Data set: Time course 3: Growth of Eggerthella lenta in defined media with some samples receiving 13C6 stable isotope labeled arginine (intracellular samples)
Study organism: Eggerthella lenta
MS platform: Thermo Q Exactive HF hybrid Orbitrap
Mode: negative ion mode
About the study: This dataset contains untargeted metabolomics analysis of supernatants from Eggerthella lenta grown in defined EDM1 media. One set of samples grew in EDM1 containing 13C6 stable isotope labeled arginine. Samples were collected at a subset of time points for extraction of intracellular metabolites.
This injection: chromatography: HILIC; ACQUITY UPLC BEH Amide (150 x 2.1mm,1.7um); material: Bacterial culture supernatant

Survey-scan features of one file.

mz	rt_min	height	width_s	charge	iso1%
367.107	6.80	9.5e4	2	-	-
241.039	6.80	4.1e4	3	-	-
308.995	6.80	2.8e4	3	-	-
538.929	6.80	2.7e4	3	-	-
178.051	6.80	2.6e4	24	-	-
454.968	6.82	4.8e4	3	-	-
68.014	6.82	1.7e4	4	-	-
116.013	6.82	1.6e4	3	-	-
415.956	6.83	1.4e5	3	-	-
331.995	6.83	8.6e4	3	-	-
499.918	6.83	6.0e4	3	-	-
583.880	6.83	4.4e4	3	-	-
128.062	6.83	2.1e4	13	-	-
147.045	6.84	7.6e4	6	-	-
378.204	6.84	4.8e4	4	-	-
210.077	6.84	2.0e4	3	-	-
132.924	6.85	1.2e5	6	-	-
202.929	6.85	1.0e5	3	-	-
158.939	6.85	2.6e4	7	-	-
456.775	6.86	2.5e4	5	-	-
83.962	6.86	1.9e4	6	-	-
632.729	6.87	2.1e5	9	1	12
120.928	6.87	1.3e5	9	-	-
286.854	6.87	8.2e4	7	-	-
468.802	6.87	5.5e4	4	-	-
552.763	6.87	5.3e4	4	-	-
288.851	6.87	5.0e4	9	-	-
372.813	6.87	4.1e4	7	-	-
636.726	6.87	3.0e4	4	-	-
95.213	6.87	2.6e4	5	-	-
117.056	6.87	2.5e4	14	-	-
199.997	6.87	1.7e4	7	-	-
300.878	6.88	9.2e4	4	-	-
130.931	6.88	9.0e4	4	-	-
384.840	6.88	8.8e4	3	-	-
800.652	6.88	8.0e4	7	1	70
74.221	6.88	6.2e4	4	-	-
132.962	6.88	4.7e4	6	-	-
884.614	6.88	4.5e4	5	-	-
74.222	6.88	4.4e4	4	-	-
843.632	6.88	3.3e4	5	-	-
202.892	6.88	3.2e4	8	-	-
95.212	6.88	2.9e4	5	-	-
212.081	6.88	1.7e4	7	-	-
716.691	6.89	1.3e5	7	1	19
128.548	6.89	9.7e4	4	-	-
129.373	6.89	9.7e4	4	-	-
130.929	6.89	5.4e4	7	-	-
84.970	6.89	4.5e4	5	-	-
60.975	6.89	1.4e4	5	-	-
759.671	6.90	5.1e4	5	-	-
886.612	6.90	3.6e4	6	-	-
758.671	6.90	2.5e4	5	-	-
134.047	6.93	8.0e4	25	-	-
82.972	6.93	1.9e4	3	-	-
128.009	6.93	1.7e4	27	-	-
89.025	6.94	1.6e5	46	-	-
148.044	6.94	3.0e4	26	-	-
381.972	6.94	2.5e4	3	-	-
144.046	6.94	2.0e4	18	-	-
213.010	6.95	1.2e5	4	-	-
299.138	6.95	6.5e4	3	-	-
490.067	6.95	3.3e4	3	-	-
540.736	6.95	2.2e4	9	-	-
363.108	6.95	1.6e4	3	-	-
404.977	6.95	1.5e4	4	-	-
360.099	6.96	1.5e5	4	1	13
116.921	6.96	1.5e5	6	-	-
230.013	6.96	1.4e5	6	1	10
275.010	6.96	8.8e4	4	-	-
321.015	6.96	5.5e4	4	-	-
491.194	6.96	3.8e4	4	-	-
538.739	6.96	2.8e4	10	-	-
94.981	6.96	2.5e4	7	-	-
103.920	6.96	1.9e4	5	-	-
404.110	6.96	1.7e4	4	-	-
87.925	6.96	1.4e4	4	-	-
176.093	6.97	4.0e4	7	-	-
186.023	6.99	6.1e4	7	-	-
706.662	6.99	1.6e4	7	-	-
133.016	6.99	1.5e4	7	-	-
101.934	7.00	1.3e5	7	-	-
118.051	7.01	1.9e5	3	-	-
456.775	7.01	2.4e4	12	-	-
114.056	7.01	1.7e4	14	-	-
134.008	7.01	1.4e4	13	-	-
89.025	7.02	1.9e5	5	-	-
370.815	7.02	5.3e4	21	-	-
454.777	7.02	3.7e4	13	-	-
184.007	7.02	3.0e4	54	-	-
203.104	7.02	2.8e4	13	-	-
137.036	7.02	2.3e4	4	-	-
622.700	7.02	2.2e4	9	-	-
624.698	7.02	1.7e4	9	-	-
91.007	7.02	1.6e4	10	-	-
156.030	7.02	1.4e4	15	-	-
99.926	7.05	1.6e5	6	-	-
144.954	7.05	2.4e4	5	-	-
215.974	7.06	3.4e4	15	-	-
444.813	7.06	1.4e4	4	-	-
